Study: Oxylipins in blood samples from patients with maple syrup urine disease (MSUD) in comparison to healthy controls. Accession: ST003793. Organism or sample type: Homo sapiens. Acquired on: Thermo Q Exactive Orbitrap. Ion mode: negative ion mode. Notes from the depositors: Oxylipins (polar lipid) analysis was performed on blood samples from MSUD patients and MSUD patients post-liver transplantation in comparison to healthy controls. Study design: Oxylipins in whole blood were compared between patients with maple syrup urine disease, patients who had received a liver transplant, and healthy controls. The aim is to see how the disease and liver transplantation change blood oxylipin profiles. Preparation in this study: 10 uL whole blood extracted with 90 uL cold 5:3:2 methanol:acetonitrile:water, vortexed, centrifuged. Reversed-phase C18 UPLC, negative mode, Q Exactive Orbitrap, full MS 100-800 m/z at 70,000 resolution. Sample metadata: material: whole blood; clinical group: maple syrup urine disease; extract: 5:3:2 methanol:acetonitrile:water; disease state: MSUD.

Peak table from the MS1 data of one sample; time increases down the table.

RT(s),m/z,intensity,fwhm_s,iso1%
134,145.061,6.0e4,9,-
134,214.144,3.1e5,2,-
134,275.150,1.2e5,17,-
134,444.181,1.1e5,3,-
134,205.050,1.0e5,2,-
134,299.104,8.9e4,3,-
134,462.178,7.7e4,3,-
134,160.975,1.7e5,7,-
134,574.242,1.6e5,4,-
134,372.160,1.3e5,2,-
134,510.189,1.2e5,5,-
134,544.198,9.2e4,10,-
135,495.224,3.0e5,2,29
135,539.250,1.9e5,2,-
135,223.028,1.9e5,3,-
135,436.175,9.5e4,1,-
135,236.009,9.0e4,2,-
135,246.038,1.8e5,3,-
135,101.023,1.1e5,161,-
135,308.009,8.9e4,2,-
135,118.931,7.8e4,61,-
135,114.950,6.8e4,107,-
135,283.119,5.6e4,4,-
135,532.235,2.2e5,4,38
135,268.083,2.2e5,2,-
135,377.921,1.8e5,73,-
135,299.150,1.4e5,6,-
135,572.229,1.3e5,18,30
135,570.167,1.2e5,2,-
135,566.274,8.6e4,10,-
135,229.144,8.3e4,17,-
135,542.217,8.0e4,5,-
135,375.120,6.5e4,4,-
135,196.097,6.3e4,2,-
135,575.244,5.8e4,6,-
135,578.238,5.8e4,15,-
135,269.013,5.7e4,2,-
136,435.199,3.3e5,2,40
136,199.097,2.8e5,17,-
136,554.218,1.4e5,9,-
